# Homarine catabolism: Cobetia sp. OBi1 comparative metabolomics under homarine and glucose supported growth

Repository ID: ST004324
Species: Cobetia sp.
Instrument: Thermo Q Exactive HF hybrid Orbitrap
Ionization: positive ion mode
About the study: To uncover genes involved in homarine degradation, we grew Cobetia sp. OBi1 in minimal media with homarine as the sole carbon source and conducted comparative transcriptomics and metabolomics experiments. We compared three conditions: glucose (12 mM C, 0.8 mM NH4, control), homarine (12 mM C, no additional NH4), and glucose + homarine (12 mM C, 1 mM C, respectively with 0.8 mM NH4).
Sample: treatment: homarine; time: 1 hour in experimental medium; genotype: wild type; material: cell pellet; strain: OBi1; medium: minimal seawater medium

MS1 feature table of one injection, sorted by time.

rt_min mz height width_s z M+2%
8.44 183.169 1.2e4 76 - -
8.44 366.142 1.0e4 9 - -
8.44 315.301 9.7e3 13 - -
8.44 114.075 9.6e3 78 - -
8.44 155.557 9.3e3 8 - -
8.44 392.288 8.6e3 14 - -
8.44 107.090 7.6e3 31 - -
8.44 134.096 7.5e3 8 - -
8.46 339.345 2.1e4 51 - -
8.46 243.154 1.8e4 17 - -
8.46 158.081 1.5e4 70 - -
8.46 185.076 1.2e4 15 - -
8.46 203.053 9.5e3 37 - -
8.46 188.128 9.3e3 67 - -
8.46 333.169 9.0e3 8 - -
8.46 171.138 8.5e3 26 - -
8.46 186.060 8.4e3 11 - -
8.46 280.183 8.3e3 8 - -
8.48 198.097 2.0e4 24 - -
8.48 256.264 1.1e4 87 - -
8.48 140.011 1.1e4 52 - -
8.48 116.985 1.0e4 17 - -
8.48 800.966 8.9e3 9 - -
8.48 122.060 8.5e3 6 - -
8.49 277.199 2.6e4 114 - -
8.49 93.045 2.1e4 74 - -
8.49 123.081 1.1e4 6 - -
8.51 153.041 3.8e4 19 - -
8.51 110.035 1.7e4 17 - -
8.53 757.017 3.7e4 21 - -
8.53 148.097 2.2e4 23 - -
8.53 244.118 1.7e4 25 - -
8.53 226.107 1.2e4 33 - -
8.53 155.087 1.1e4 17 - -
8.53 226.180 1.0e4 36 - -
8.53 170.065 9.6e3 13 - -
8.53 150.113 9.0e3 15 - -
8.54 338.342 8.6e4 66 - -
8.54 177.055 5.7e4 184 - -
8.54 755.020 2.9e4 23 - -
